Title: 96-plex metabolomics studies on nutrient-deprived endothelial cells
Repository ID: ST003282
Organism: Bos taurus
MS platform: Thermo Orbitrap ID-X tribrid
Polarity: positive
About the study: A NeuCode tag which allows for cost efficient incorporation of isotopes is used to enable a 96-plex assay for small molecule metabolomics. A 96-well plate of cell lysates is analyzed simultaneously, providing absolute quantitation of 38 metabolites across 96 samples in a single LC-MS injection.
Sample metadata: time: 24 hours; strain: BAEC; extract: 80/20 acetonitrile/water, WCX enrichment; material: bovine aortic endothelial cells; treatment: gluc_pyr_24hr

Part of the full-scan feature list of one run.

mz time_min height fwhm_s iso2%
242.258 10.63 1.8e5 11 -
240.246 10.63 1.6e5 9 -
216.227 10.64 6.4e5 5 -
217.151 10.64 1.6e5 11 -
296.325 10.66 3.3e5 13 -
240.258 10.66 1.0e6 13 -
242.262 10.66 5.9e5 9 -
241.271 10.66 1.4e5 14 -
217.276 10.66 1.8e5 5 -
217.234 10.66 1.3e5 25 -
240.195 10.68 1.0e6 9 -
242.223 10.68 5.5e5 9 -
245.242 10.68 5.2e5 13 -
243.230 10.68 4.1e5 9 -
243.227 10.68 4.0e5 8 -
242.220 10.68 3.8e5 8 -
244.236 10.68 2.6e5 13 -
242.207 10.68 2.6e5 9 -
242.274 10.68 2.2e5 11 -
243.233 10.68 1.7e5 23 -
242.205 10.68 1.3e5 8 -
210.203 10.69 1.1e6 22 -
216.231 10.69 1.3e5 6 -
219.205 10.69 1.2e5 14 -
245.302 10.71 6.7e5 11 -
245.308 10.71 2.8e5 11 -
242.271 10.71 1.8e5 11 -
243.293 10.71 1.5e5 11 -
243.290 10.71 1.1e5 13 -
217.193 10.72 3.7e5 13 -
211.247 10.72 3.0e5 11 -
216.141 10.72 2.4e5 6 -
209.238 10.72 2.0e5 6 -
219.250 10.72 1.2e5 28 -
209.235 10.72 1.2e5 8 -
300.302 10.73 1.2e5 9 -
296.292 10.73 1.1e5 11 -
239.243 10.73 9.9e5 9 -
243.265 10.73 8.5e5 8 -
245.287 10.73 8.1e5 9 -
240.233 10.73 4.0e5 6 -
244.283 10.73 3.9e5 13 -
238.236 10.73 3.6e5 9 -
243.252 10.73 3.6e5 8 -
244.299 10.73 2.0e5 9 -
243.257 10.73 2.0e5 13 -
238.221 10.73 1.4e5 16 -
215.260 10.74 3.2e5 8 -
210.241 10.74 2.4e5 8 -
212.241 10.74 2.4e5 11 -
218.241 10.74 2.1e5 17 -
209.239 10.74 1.5e5 11 -
214.254 10.74 1.4e5 16 -
218.243 10.74 1.1e5 11 -
292.302 10.76 1.8e5 17 -
301.264 10.76 1.6e5 6 -
237.227 10.76 9.9e5 8 -
240.249 10.76 8.9e5 8 -
236.221 10.76 8.0e5 9 -
239.240 10.76 7.9e5 9 -
236.224 10.76 7.8e5 9 -
237.230 10.76 7.7e5 9 -
241.252 10.76 5.3e5 8 -
240.197 10.76 5.2e5 14 -
240.198 10.76 2.7e5 8 -
244.290 10.76 1.4e5 8 -
238.231 10.76 1.3e5 13 -
238.239 10.76 1.2e5 9 -
210.242 10.77 2.3e5 11 -
211.235 10.77 2.0e5 11 -
301.275 10.79 1.4e5 6 -
243.217 10.79 1.3e5 19 -
241.204 10.79 1.3e5 14 -
295.351 10.81 1.4e5 8 -
295.321 10.81 1.1e5 13 -
245.289 10.81 6.2e5 9 -
240.233 10.81 3.0e5 9 -
245.311 10.81 1.8e5 11 -
211.237 10.82 2.4e5 14 -
217.151 10.82 1.7e5 13 -
219.247 10.82 1.2e5 8 -
301.342 10.84 1.3e5 11 -
238.184 10.84 3.4e5 11 -
241.278 10.84 1.6e5 9 -
244.229 10.84 1.5e5 14 -
237.180 10.84 1.5e5 11 -
217.288 10.85 7.0e5 8 -
217.243 10.85 2.4e5 14 -
219.176 10.85 1.9e5 9 -
213.247 10.85 1.4e5 13 -
214.256 10.85 1.4e5 9 -
219.289 10.85 1.1e5 13 -
216.282 10.85 1.1e5 9 -
295.288 10.86 2.1e5 5 -
296.325 10.86 1.7e5 14 -
299.321 10.86 1.2e5 8 -
239.190 10.86 5.9e5 11 -
244.311 10.86 3.6e5 8 -
245.314 10.86 2.3e5 9 -
243.278 10.86 1.4e5 8 -
